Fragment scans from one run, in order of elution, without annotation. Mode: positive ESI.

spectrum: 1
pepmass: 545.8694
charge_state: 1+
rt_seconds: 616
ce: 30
masses: [370.2357, 162.1163, 403.3474, 150.9442, 300.9960]
heights: [100, 90, 90, 81, 77]

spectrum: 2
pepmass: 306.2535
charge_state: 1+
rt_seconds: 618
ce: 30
masses: [111.1175, 112.1208, 69.0708, 70.0741, 113.1240, 200.1731, 199.1697, 71.0499]
heights: [100, 83, 38, 16, 9, 9, 3, 3]

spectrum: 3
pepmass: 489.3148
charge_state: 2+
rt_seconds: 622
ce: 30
masses: [89.0605, 133.0861, 91.5921, 177.1127, 73.0291, 683.2627, 80.0552, 221.1389, 230.4336, 653.0815, 296.7870, 176.8152, 138.2322, 82.7991]
heights: [100, 95, 40, 27, 14, 14, 13, 13, 11, 11, 11, 10, 9, 9]

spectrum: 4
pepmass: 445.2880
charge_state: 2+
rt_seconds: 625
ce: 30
masses: [89.0607, 133.0866, 177.1130, 91.5912, 359.0269, 155.0994, 124.0806, 87.0445, 381.8040, 73.0293, 300.0779, 311.4415, 463.0588, 748.4677]
heights: [100, 80, 33, 28, 17, 11, 11, 10, 10, 10, 9, 9, 9, 9]

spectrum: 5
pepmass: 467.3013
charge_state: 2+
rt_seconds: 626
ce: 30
masses: [89.0605, 133.0862, 177.1128, 91.5912, 102.0680, 73.0290, 87.0447, 155.0995, 80.0551, 124.0805, 830.1679, 911.0814, 452.7540, 221.1361]
heights: [100, 64, 29, 17, 17, 11, 10, 9, 8, 7, 6, 6, 6, 6]

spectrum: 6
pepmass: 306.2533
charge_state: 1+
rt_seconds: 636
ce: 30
masses: [111.1175, 112.1208, 69.0708, 70.0741, 113.1240, 200.1731, 199.1696, 71.0500, 201.1755, 55.0550]
heights: [100, 85, 37, 17, 9, 8, 4, 3, 2, 2]

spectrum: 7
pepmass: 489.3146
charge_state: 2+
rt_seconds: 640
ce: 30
masses: [89.0605, 133.0862, 91.5928, 177.1126, 932.2534, 107.0715, 102.0679, 221.1380, 310.7382, 166.3191, 249.7810, 87.0447, 146.5614, 100.6723]
heights: [100, 76, 32, 30, 15, 14, 13, 13, 12, 12, 11, 10, 10, 10]

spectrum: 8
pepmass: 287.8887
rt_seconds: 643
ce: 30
masses: [111.1175, 69.0708, 112.1206, 70.0741, 71.0500, 55.0552, 199.1698]
heights: [100, 53, 12, 4, 3, 3, 2]

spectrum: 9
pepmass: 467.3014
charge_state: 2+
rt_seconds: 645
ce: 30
masses: [89.0605, 133.0864, 177.1131, 91.5945, 87.0447, 102.0681, 91.5891, 155.0994, 73.0292, 543.9893, 124.0809, 616.9428, 531.0065, 87.6838]
heights: [100, 81, 26, 18, 12, 11, 10, 10, 8, 8, 8, 7, 7, 6]

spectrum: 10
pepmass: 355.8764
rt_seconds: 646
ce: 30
masses: [249.1858, 90.9771, 114.8381, 243.1146, 196.2277]
heights: [100, 59, 56, 54, 51]

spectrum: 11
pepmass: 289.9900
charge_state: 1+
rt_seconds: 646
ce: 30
masses: [224.9275, 111.1174, 112.1210, 69.0708, 266.9734, 208.9335, 70.0740, 253.8806, 226.9275, 206.9184, 113.1243, 225.9300, 101.8831, 194.0023]
heights: [100, 58, 37, 32, 30, 20, 16, 14, 11, 10, 9, 9, 7, 6]

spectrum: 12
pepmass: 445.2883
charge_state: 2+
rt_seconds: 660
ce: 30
masses: [89.0604, 133.0862, 177.1128, 80.0553, 87.0450, 91.5946, 359.0294, 550.9391, 124.0809, 102.0683, 686.0612, 155.1007, 221.1380, 145.3205]
heights: [100, 81, 19, 13, 13, 13, 8, 8, 8, 7, 7, 7, 7, 7]

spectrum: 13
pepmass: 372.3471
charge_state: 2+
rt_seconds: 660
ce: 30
masses: [248.8996, 266.9118, 91.5929, 69.0706, 97.1018, 319.2993, 95.0864, 83.0865, 253.3556, 189.1632, 71.0864, 264.3858, 109.1020, 111.1178]
heights: [100, 71, 53, 40, 28, 26, 25, 24, 20, 20, 19, 19, 18, 18]

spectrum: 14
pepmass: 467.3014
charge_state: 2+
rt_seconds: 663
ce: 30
masses: [89.0606, 133.0863, 177.1124, 91.5941, 102.0681, 124.0810, 80.0549, 73.0291, 87.0450, 107.0706, 508.9312, 146.0937, 807.7295, 118.0730]
heights: [100, 90, 28, 27, 22, 17, 11, 10, 8, 7, 7, 7, 7, 7]

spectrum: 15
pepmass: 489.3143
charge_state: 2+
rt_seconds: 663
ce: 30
masses: [133.0861, 89.0606, 91.5948, 177.1126, 91.5892, 87.0446, 221.1382, 102.0678, 124.0808, 73.0290, 950.1463, 679.6774, 764.1099, 173.6364]
heights: [100, 92, 29, 25, 17, 15, 15, 12, 12, 12, 11, 11, 10, 10]

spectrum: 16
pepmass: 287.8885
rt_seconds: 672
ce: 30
masses: [111.1174, 69.0707, 112.1207, 70.0741, 71.0499, 55.0552]
heights: [100, 57, 13, 3, 3, 3]

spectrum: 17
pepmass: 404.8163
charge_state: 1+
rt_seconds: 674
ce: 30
masses: [336.8048, 397.2871, 196.8892, 109.0305]
heights: [100, 41, 39, 37]

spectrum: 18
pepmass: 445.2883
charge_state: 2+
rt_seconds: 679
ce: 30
masses: [89.0606, 133.0862, 177.1127, 102.0681, 91.5953, 155.0993, 124.0808, 146.0936, 91.5894, 167.0563, 203.1281, 381.7978, 80.0558, 359.0297]
heights: [100, 94, 30, 19, 18, 14, 14, 13, 13, 12, 10, 10, 10, 10]

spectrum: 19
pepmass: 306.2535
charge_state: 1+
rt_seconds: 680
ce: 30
masses: [111.1174, 112.1207, 69.0707, 70.0741, 200.1731, 113.1240, 199.1698]
heights: [100, 80, 37, 16, 8, 8, 4]

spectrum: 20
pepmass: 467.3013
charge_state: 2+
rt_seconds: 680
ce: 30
masses: [89.0606, 133.0865, 177.1125, 91.5951, 87.0446, 102.0686, 73.0291, 136.4190, 689.5635, 658.9583, 131.0714, 80.0555, 408.1586, 155.0997]
heights: [100, 64, 26, 20, 15, 14, 12, 8, 8, 8, 8, 8, 7, 7]

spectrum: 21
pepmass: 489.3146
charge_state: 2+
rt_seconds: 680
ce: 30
masses: [89.0606, 133.0864, 91.5911, 177.1120, 102.0679, 134.0891, 379.4657, 547.0208, 87.8210, 195.1033, 336.8867, 79.9655, 222.0317, 73.0291]
heights: [100, 73, 28, 24, 14, 9, 9, 9, 9, 8, 8, 8, 8, 7]

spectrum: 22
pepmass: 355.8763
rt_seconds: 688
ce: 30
masses: [249.1849, 161.0965, 241.2192, 176.1196, 207.9615, 305.9178, 149.8549]
heights: [100, 58, 41, 40, 39, 35, 30]

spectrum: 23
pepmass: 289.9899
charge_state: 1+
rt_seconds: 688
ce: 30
masses: [224.9273, 111.1173, 112.1208, 266.9752, 69.0709, 208.9331, 70.0739, 113.1240, 226.9275]
heights: [100, 57, 51, 37, 37, 19, 17, 13, 12]

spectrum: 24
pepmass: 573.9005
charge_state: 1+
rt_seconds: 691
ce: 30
masses: [426.7966, 405.4975, 508.0525, 381.8065, 112.0281, 78.0387]
heights: [100, 53, 49, 48, 48, 41]

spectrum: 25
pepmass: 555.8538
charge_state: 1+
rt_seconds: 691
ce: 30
masses: [334.1048, 208.1238, 89.0601, 191.0663, 120.0017]
heights: [100, 96, 90, 89, 83]

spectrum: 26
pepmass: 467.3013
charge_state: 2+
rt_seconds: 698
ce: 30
masses: [89.0606, 133.0862, 91.5928, 177.1123, 102.0681, 87.0449, 80.0554, 73.0292, 134.0896, 73.0656, 483.8979, 417.1826, 157.9739, 124.0811]
heights: [100, 80, 27, 25, 19, 15, 13, 12, 7, 7, 7, 7, 7, 7]

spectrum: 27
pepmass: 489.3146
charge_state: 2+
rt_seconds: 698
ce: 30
masses: [89.0606, 133.0861, 177.1119, 91.5916, 87.0450, 102.0680, 80.0555, 954.7173, 73.0291, 477.0889, 680.2651, 594.7456, 254.0153, 147.0950]
heights: [100, 80, 33, 30, 15, 12, 11, 10, 10, 10, 9, 9, 8, 8]

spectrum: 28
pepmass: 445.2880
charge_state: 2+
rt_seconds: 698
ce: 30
masses: [89.0606, 133.0863, 177.1125, 91.5950, 102.0679, 124.0804, 91.5887, 90.0637, 87.0444, 155.1001, 787.5054, 391.6845, 359.0288, 787.3201]
heights: [100, 73, 25, 21, 17, 13, 11, 11, 10, 10, 8, 8, 8, 8]

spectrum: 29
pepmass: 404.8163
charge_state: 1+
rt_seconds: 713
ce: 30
masses: [336.8042, 91.5941, 318.7903, 115.5742, 299.0620, 67.7245, 72.3616, 74.6777]
heights: [100, 58, 39, 35, 34, 31, 29, 24]

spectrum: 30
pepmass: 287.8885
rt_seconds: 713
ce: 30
masses: [111.1175, 69.0708, 112.1207, 70.0741, 55.0551, 71.0500, 199.1698, 83.0863]
heights: [100, 55, 12, 4, 3, 3, 2, 2]

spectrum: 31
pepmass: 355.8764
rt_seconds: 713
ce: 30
masses: [249.1855, 161.0960, 176.8367, 94.9414, 165.0292, 219.0933]
heights: [100, 51, 38, 32, 32, 31]

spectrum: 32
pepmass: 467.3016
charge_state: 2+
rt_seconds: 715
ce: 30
masses: [89.0605, 133.0863, 177.1132, 73.0293, 124.0811, 87.0449, 221.1385, 155.0996, 102.0684, 91.5947, 80.0551, 245.2020, 107.0713, 851.2255]
heights: [100, 72, 26, 14, 14, 11, 10, 10, 9, 7, 7, 7, 7, 6]

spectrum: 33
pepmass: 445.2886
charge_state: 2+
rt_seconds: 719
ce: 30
masses: [89.0605, 133.0864, 177.1130, 91.5956, 102.0680, 91.5901, 335.8063, 155.0987, 80.0554, 240.3492, 359.0254, 546.4607, 224.8590, 283.4866]
heights: [100, 74, 24, 14, 14, 12, 10, 9, 9, 8, 8, 8, 7, 7]

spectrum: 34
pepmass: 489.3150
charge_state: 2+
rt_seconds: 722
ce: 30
masses: [89.0606, 133.0861, 91.5911, 177.1123, 102.0677, 87.0448, 404.2818, 329.5042, 134.0891, 90.3189, 205.4997, 131.0693, 181.9887, 340.0084]
heights: [100, 79, 30, 23, 15, 14, 10, 9, 9, 9, 9, 9, 8, 8]

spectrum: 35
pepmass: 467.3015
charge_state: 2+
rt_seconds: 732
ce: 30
masses: [89.0606, 133.0864, 177.1121, 91.5943, 199.1258, 87.0443, 102.0681, 124.0813, 912.2527, 475.5597, 131.0709, 73.0289, 155.0993, 283.7628]
heights: [100, 70, 23, 16, 12, 10, 9, 9, 7, 7, 7, 7, 6, 5]

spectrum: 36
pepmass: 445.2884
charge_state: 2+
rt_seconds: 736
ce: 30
masses: [89.0605, 133.0861, 177.1124, 91.5930, 87.0448, 336.8042, 124.0809, 550.1158, 272.2968, 80.0554, 155.0989, 284.1287, 91.0578, 104.0015]
heights: [100, 83, 38, 35, 13, 11, 10, 10, 9, 9, 8, 8, 8, 8]

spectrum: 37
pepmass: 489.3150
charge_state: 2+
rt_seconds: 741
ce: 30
masses: [89.0607, 133.0864, 177.1128, 91.5946, 124.0811, 87.0445, 199.1248, 886.9146, 101.6777, 569.5756, 107.0710, 183.2203, 129.0224, 98.7553]
heights: [100, 74, 39, 21, 17, 15, 14, 13, 12, 12, 11, 10, 10, 9]

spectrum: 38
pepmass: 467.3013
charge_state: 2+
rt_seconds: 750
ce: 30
masses: [89.0604, 133.0863, 177.1122, 91.5926, 87.0448, 73.0292, 102.0680, 80.0555, 199.1265, 786.5048, 662.5869, 786.3596, 357.0697, 309.9258]
heights: [100, 65, 31, 15, 12, 11, 10, 9, 7, 6, 6, 6, 6, 6]

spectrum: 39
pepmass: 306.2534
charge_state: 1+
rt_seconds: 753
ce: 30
masses: [111.1174, 112.1207, 69.0707, 70.0741, 113.1239, 200.1727, 199.1696, 71.0500, 55.0550, 201.1755]
heights: [100, 81, 37, 17, 8, 8, 4, 3, 2, 2]

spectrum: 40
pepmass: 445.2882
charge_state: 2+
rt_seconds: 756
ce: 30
masses: [89.0606, 133.0864, 177.1125, 91.5945, 124.0812, 359.0305, 87.0447, 102.0681, 73.0293, 80.0550, 146.0946, 703.5455, 336.8022, 116.0957]
heights: [100, 78, 26, 21, 14, 14, 13, 12, 11, 10, 9, 8, 8, 8]

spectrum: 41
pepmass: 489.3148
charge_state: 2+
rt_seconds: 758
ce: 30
masses: [89.0605, 133.0864, 91.5928, 177.1127, 102.0681, 221.1380, 334.2593, 414.0935, 324.0699, 280.5018, 87.0446, 172.9509, 160.9298, 779.4323]
heights: [100, 63, 34, 28, 15, 11, 10, 10, 9, 9, 8, 8, 8, 8]

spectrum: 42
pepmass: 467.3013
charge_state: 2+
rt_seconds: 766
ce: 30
masses: [89.0605, 133.0863, 177.1124, 102.0682, 87.0449, 73.0290, 80.0555, 91.5937, 850.8077, 874.2507, 398.2632, 853.4271, 514.6212, 157.8074]
heights: [100, 81, 33, 14, 14, 13, 11, 10, 7, 7, 7, 7, 7, 7]

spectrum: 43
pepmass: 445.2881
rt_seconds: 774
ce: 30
masses: [89.0606, 133.0863, 177.1124, 102.0686, 80.0553, 73.0292, 124.0814, 203.1277, 326.8822, 91.0581, 408.1599, 105.1459, 293.1287, 128.0161]
heights: [100, 74, 33, 27, 18, 17, 14, 13, 13, 13, 12, 12, 11, 10]

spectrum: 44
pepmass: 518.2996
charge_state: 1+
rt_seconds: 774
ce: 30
masses: [145.0679, 147.0475, 95.0162, 189.0942, 191.0734, 77.0063, 109.0523, 121.0321, 81.0638]
heights: [100, 52, 45, 37, 19, 16, 12, 12, 10]

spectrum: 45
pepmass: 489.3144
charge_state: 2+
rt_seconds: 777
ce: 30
masses: [89.0605, 133.0861, 91.5946, 177.1124, 87.0445, 102.0680, 146.0941, 378.0237, 223.7669, 116.4930, 132.7172]
heights: [100, 82, 34, 30, 26, 17, 14, 10, 9, 8, 8]

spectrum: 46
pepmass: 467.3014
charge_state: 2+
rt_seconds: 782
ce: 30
masses: [89.0605, 133.0863, 177.1124, 87.0447, 124.0815, 91.5903, 80.0552, 155.0992, 221.1391, 102.0682, 91.5963, 134.0901, 73.0292, 199.1259]
heights: [100, 89, 28, 12, 11, 11, 10, 10, 9, 8, 8, 7, 7, 6]

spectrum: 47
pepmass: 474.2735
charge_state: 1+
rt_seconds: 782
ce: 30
masses: [189.0944, 147.0475, 145.0680, 95.0166, 277.1469, 190.0967, 77.0061, 89.0602, 239.0952, 133.0857, 117.0730, 278.1480, 161.0983, 430.4566]
heights: [100, 42, 33, 31, 14, 13, 10, 10, 8, 7, 7, 5, 4, 4]

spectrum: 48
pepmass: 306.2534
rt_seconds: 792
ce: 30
masses: [111.1174, 112.1208, 69.0708, 70.0740, 200.1731, 113.1239, 199.1694, 71.0500, 201.1746]
heights: [100, 87, 36, 17, 8, 8, 3, 2, 2]

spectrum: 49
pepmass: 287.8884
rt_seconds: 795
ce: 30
masses: [111.1174, 69.0707, 112.1207, 70.0741, 55.0551, 71.0499, 199.1696]
heights: [100, 56, 12, 4, 3, 3, 2]

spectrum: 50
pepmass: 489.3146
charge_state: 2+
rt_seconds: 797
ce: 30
masses: [89.0604, 133.0865, 91.5928, 177.1127, 221.1379, 87.0450, 155.0992, 199.1272, 764.9753, 711.1798, 73.0293, 86.6292, 82.8296]
heights: [100, 76, 43, 40, 16, 13, 12, 11, 11, 10, 10, 8, 8]

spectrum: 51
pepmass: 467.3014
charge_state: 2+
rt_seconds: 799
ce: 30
masses: [89.0605, 133.0863, 177.1126, 102.0683, 80.0553, 91.5910, 87.0449, 283.1757, 296.3185, 155.0995, 124.0809, 73.0293, 90.0634, 477.3022]
heights: [100, 71, 27, 15, 15, 14, 10, 8, 7, 7, 7, 7, 6, 5]

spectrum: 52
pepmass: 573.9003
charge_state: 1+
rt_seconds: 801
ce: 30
masses: [351.0963, 483.4719, 180.8817, 172.0355, 154.1949, 50.9021]
heights: [100, 86, 83, 75, 73, 60]

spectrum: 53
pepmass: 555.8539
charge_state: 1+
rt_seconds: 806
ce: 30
masses: [474.2196, 336.8687, 166.9944, 81.8832]
heights: [100, 91, 82, 67]

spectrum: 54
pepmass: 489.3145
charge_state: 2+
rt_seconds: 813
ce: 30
masses: [89.0605, 133.0863, 177.1125, 91.5900, 102.0683, 91.5953, 678.6067, 290.1509, 525.0498, 296.8600, 126.0759, 83.7935, 101.2326, 75.5673]
heights: [100, 60, 28, 18, 14, 12, 9, 9, 8, 8, 8, 8, 7, 6]

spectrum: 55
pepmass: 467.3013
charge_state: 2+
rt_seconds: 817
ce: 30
masses: [89.0606, 133.0862, 177.1124, 91.5934, 87.0448, 80.0552, 221.1378, 73.0293, 155.0996, 890.1321, 335.4534, 152.7585, 134.0899, 532.2618]
heights: [100, 88, 36, 17, 14, 13, 10, 9, 8, 7, 7, 6, 6, 6]

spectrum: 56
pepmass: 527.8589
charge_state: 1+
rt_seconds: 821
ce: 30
masses: [303.3654, 314.3897, 307.2982, 88.9945]
heights: [100, 97, 92, 73]

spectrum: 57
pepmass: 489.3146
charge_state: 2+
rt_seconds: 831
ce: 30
masses: [89.0605, 133.0863, 91.5914, 177.1124, 87.0447, 124.0811, 102.0682, 298.0263, 73.0293, 407.8571, 90.7102, 122.1805, 104.8359]
heights: [100, 90, 39, 36, 20, 13, 12, 11, 10, 10, 9, 9, 8]

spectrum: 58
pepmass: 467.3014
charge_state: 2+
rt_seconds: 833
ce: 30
masses: [89.0606, 133.0862, 177.1126, 91.5903, 73.0291, 102.0681, 80.0551, 87.0448, 221.1382, 164.1048, 615.4497, 124.0810, 733.6842, 133.4244]
heights: [100, 85, 24, 14, 13, 11, 10, 10, 9, 8, 7, 6, 6, 6]

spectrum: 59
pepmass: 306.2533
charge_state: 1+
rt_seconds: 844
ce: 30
masses: [111.1175, 112.1208, 69.0707, 70.0741, 113.1240, 200.1733, 199.1699, 71.0500, 201.1756, 89.0607]
heights: [100, 85, 39, 17, 9, 8, 3, 3, 2, 2]

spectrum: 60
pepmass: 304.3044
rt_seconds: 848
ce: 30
masses: [111.1174, 69.0707, 112.1207, 199.1697, 71.0499]
heights: [100, 27, 9, 7, 2]

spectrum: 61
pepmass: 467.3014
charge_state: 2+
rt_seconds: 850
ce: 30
masses: [89.0606, 133.0863, 177.1128, 91.5908, 87.0446, 80.0553, 102.0676, 146.0944, 155.0999, 383.8027, 73.0290, 768.4348, 90.0636, 193.5035]
heights: [100, 81, 29, 23, 17, 14, 14, 11, 9, 8, 8, 7, 7, 6]

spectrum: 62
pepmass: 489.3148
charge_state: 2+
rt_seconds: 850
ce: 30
masses: [89.0605, 133.0861, 177.1125, 91.5896, 91.5955, 827.2551, 87.0447, 464.0316, 102.0688, 155.0992, 913.9398, 153.7027, 78.9166, 117.5617]
heights: [100, 81, 27, 20, 18, 14, 13, 13, 12, 12, 10, 10, 10, 9]

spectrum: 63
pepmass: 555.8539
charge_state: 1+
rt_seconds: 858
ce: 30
masses: [346.1080, 85.0024, 89.0604, 143.0128]
heights: [100, 82, 81, 75]

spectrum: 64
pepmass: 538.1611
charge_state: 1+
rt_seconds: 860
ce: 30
masses: [299.0620, 301.0596, 300.0623, 167.0558, 346.9777, 91.0577, 168.0575, 302.0571, 149.0452, 470.7297, 360.0280, 169.0533, 92.0576, 281.0493]
heights: [100, 81, 69, 60, 20, 19, 15, 14, 14, 14, 14, 13, 12, 12]

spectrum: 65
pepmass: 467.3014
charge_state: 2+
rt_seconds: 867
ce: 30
masses: [89.0606, 133.0863, 177.1120, 91.5934, 80.0550, 124.0809, 73.0292, 221.1380, 87.0448, 149.1178, 102.0681, 321.2187, 340.8341, 444.9927]
heights: [100, 62, 23, 16, 15, 15, 11, 10, 10, 7, 6, 6, 6, 6]

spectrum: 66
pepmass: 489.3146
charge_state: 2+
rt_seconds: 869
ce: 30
masses: [89.0606, 133.0862, 177.1133, 124.0813, 87.0449, 91.5901, 242.6979, 199.1252, 122.9244, 91.5951, 907.5013, 73.0290, 221.1392, 102.0678]
heights: [100, 81, 26, 12, 12, 11, 10, 10, 10, 10, 10, 10, 9, 9]

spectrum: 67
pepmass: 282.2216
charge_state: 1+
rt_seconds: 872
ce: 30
masses: [282.2216, 225.0438, 90.9775, 159.9577, 151.8542, 216.7992]
heights: [100, 13, 7, 7, 6, 6]

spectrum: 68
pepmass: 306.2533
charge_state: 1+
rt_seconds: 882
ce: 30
masses: [111.1174, 112.1208, 69.0707, 70.0741, 200.1730, 113.1241, 199.1694, 71.0499]
heights: [100, 82, 36, 17, 8, 8, 3, 3]

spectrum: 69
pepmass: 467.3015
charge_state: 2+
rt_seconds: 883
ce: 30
masses: [89.0606, 133.0863, 91.5938, 177.1126, 102.0680, 87.0449, 80.0552, 124.0814, 221.1384, 284.9230, 487.5810, 928.5963, 107.0710, 131.0701]
heights: [100, 89, 27, 27, 18, 16, 16, 11, 9, 8, 7, 7, 7, 7]

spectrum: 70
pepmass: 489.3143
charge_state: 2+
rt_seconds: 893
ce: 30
masses: [89.0606, 133.0863, 91.5950, 177.1128, 91.5887, 87.0450, 412.0268, 175.0981, 356.0808, 155.0989, 102.0680, 409.6454, 694.3337, 606.8779]
heights: [100, 86, 25, 25, 13, 11, 10, 10, 9, 9, 9, 8, 8, 8]

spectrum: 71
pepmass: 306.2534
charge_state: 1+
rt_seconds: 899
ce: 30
masses: [111.1175, 112.1208, 69.0708, 70.0740, 200.1731, 113.1240, 199.1700, 71.0499, 201.1757, 55.0550]
heights: [100, 87, 38, 16, 9, 8, 4, 3, 2, 2]

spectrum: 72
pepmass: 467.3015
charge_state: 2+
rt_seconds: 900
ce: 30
masses: [89.0606, 133.0863, 177.1125, 102.0681, 91.5949, 73.0291, 149.1177, 80.0551, 107.0712, 91.5901, 348.9450, 124.0808, 673.3356, 563.5046]
heights: [100, 67, 37, 15, 11, 11, 9, 9, 9, 9, 8, 7, 7, 7]

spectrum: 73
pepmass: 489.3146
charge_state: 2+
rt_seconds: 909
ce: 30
masses: [89.0605, 133.0864, 177.1127, 91.5948, 91.5892, 80.0557, 87.0446, 102.0682, 155.0985, 221.1383, 833.3354, 501.8769, 731.6848, 129.6507]
heights: [100, 66, 34, 27, 17, 16, 15, 15, 15, 14, 10, 10, 10, 9]

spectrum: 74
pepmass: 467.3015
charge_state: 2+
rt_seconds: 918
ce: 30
masses: [89.0606, 133.0864, 177.1126, 91.5906, 102.0681, 87.0446, 124.0813, 80.0554, 221.1386, 73.0290, 134.0898, 90.0636, 155.0991, 107.0708]
heights: [100, 66, 27, 15, 14, 13, 10, 10, 9, 9, 8, 7, 7, 7]

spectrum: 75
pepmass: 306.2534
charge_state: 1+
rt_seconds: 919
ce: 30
masses: [111.1174, 112.1207, 69.0707, 70.0740, 200.1729, 113.1240, 199.1696, 71.0498]
heights: [100, 85, 37, 16, 8, 8, 3, 3]

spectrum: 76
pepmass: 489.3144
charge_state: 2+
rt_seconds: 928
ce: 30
masses: [89.0605, 133.0862, 177.1126, 91.5954, 91.5900, 318.2328, 583.4250, 381.2005, 606.9904, 187.6415, 87.0446, 102.0680, 272.1558, 89.2318]
heights: [100, 82, 25, 23, 20, 14, 12, 11, 11, 11, 11, 11, 10, 10]

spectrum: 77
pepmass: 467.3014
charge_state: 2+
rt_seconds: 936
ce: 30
masses: [89.0606, 133.0863, 177.1125, 385.7965, 87.0447, 73.0292, 155.0991, 91.5897, 102.0682, 221.1383, 336.8051, 426.7992, 91.5959, 164.1051]
heights: [100, 80, 32, 18, 13, 11, 11, 11, 10, 10, 10, 9, 8, 7]

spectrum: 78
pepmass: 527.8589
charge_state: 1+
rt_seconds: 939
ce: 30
masses: [422.8039, 268.2146, 126.1059, 65.9783, 68.9940, 64.0804, 52.9272]
heights: [100, 81, 70, 65, 60, 58, 53]

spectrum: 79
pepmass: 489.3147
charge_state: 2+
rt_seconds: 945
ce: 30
masses: [89.0607, 133.0862, 177.1127, 91.5901, 91.5950, 847.9318, 896.2599, 801.4670, 87.0449, 73.0291, 80.0550, 201.3469, 102.0682, 194.3652]
heights: [100, 97, 27, 22, 21, 17, 15, 14, 14, 14, 13, 12, 12, 12]

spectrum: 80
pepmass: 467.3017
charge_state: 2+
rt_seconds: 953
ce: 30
masses: [89.0605, 133.0862, 91.5934, 177.1123, 155.0998, 102.0679, 80.0554, 87.0446, 124.0811, 199.1252, 73.0289, 127.3985, 183.8606, 79.9190]
heights: [100, 76, 25, 25, 12, 11, 10, 8, 8, 8, 7, 6, 6, 6]

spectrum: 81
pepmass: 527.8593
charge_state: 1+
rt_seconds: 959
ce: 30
masses: [150.1297, 355.2091, 96.8933, 140.9306, 58.0261, 77.8997]
heights: [100, 91, 89, 81, 74, 70]

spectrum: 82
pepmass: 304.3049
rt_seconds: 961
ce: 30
masses: [111.1174, 69.0707, 112.1207, 199.1696, 71.0499]
heights: [100, 29, 9, 7, 2]

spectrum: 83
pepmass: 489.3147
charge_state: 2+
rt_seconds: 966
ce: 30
masses: [89.0605, 133.0862, 177.1126, 91.5959, 91.5902, 87.0448, 124.0813, 149.1174, 406.8325, 944.1685, 100.5278, 129.7357, 73.0288, 155.0988]
heights: [100, 82, 27, 20, 17, 15, 14, 11, 11, 11, 10, 10, 10, 10]

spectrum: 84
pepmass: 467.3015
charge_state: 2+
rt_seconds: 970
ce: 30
masses: [89.0605, 133.0863, 177.1121, 91.5921, 73.0290, 87.0445, 80.0554, 102.0683, 931.6290, 149.1172, 131.0707, 336.5437, 386.6251, 281.0941]
heights: [100, 82, 28, 20, 13, 11, 11, 8, 7, 7, 7, 6, 5, 5]

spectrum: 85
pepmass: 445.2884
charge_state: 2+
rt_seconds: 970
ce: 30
masses: [89.0605, 133.0863, 91.5935, 177.1124, 80.0553, 155.0997, 124.0813, 837.6039, 87.0448, 199.1255, 102.0681, 180.5592, 507.4747, 359.0313]
heights: [100, 77, 25, 19, 16, 15, 14, 10, 9, 9, 7, 7, 7, 7]

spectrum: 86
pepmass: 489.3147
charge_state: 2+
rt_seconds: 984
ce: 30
masses: [89.0605, 133.0860, 91.5918, 177.1121, 73.0290, 711.6722, 102.0686, 420.0689, 87.0452, 475.4128, 85.6262, 195.0167, 80.0548, 396.9966]
heights: [100, 77, 40, 30, 11, 11, 11, 10, 10, 10, 10, 10, 10, 9]

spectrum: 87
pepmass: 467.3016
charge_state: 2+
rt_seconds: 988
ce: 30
masses: [89.0605, 133.0864, 177.1126, 87.0445, 155.0997, 91.5953, 73.0289, 102.0684, 91.5894, 146.2922, 80.0552, 148.4747, 199.1270, 146.0938]
heights: [100, 92, 32, 19, 17, 15, 15, 15, 11, 8, 8, 7, 7, 7]

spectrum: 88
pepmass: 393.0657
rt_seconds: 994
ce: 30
masses: [149.0236, 150.0271, 71.0863, 57.0708, 151.0287, 168.0385, 167.0351, 191.0707, 58.0743, 303.3656, 72.0893, 210.0862, 179.9698, 329.7136]
heights: [100, 59, 16, 14, 8, 7, 5, 4, 4, 4, 4, 4, 3, 3]

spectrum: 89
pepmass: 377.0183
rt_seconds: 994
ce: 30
masses: [57.0708, 156.1389, 100.0765, 112.1048, 226.0579, 69.8912]
heights: [100, 94, 23, 18, 17, 15]

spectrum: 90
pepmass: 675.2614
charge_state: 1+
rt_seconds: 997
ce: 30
masses: [675.2653, 114.9617, 335.1808, 104.9716, 60.9277, 81.8818]
heights: [100, 46, 45, 37, 36, 36]

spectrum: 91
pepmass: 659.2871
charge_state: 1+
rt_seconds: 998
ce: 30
masses: [659.2881, 106.0656, 585.2538, 152.1155, 221.8403, 64.8926]
heights: [100, 7, 7, 4, 3, 3]

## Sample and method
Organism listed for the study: Reticulitermes speratus
Instrument: Q Exactive
Run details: isolate: KF_MT548; organism: Reticulitermes speratus; tissue: King food
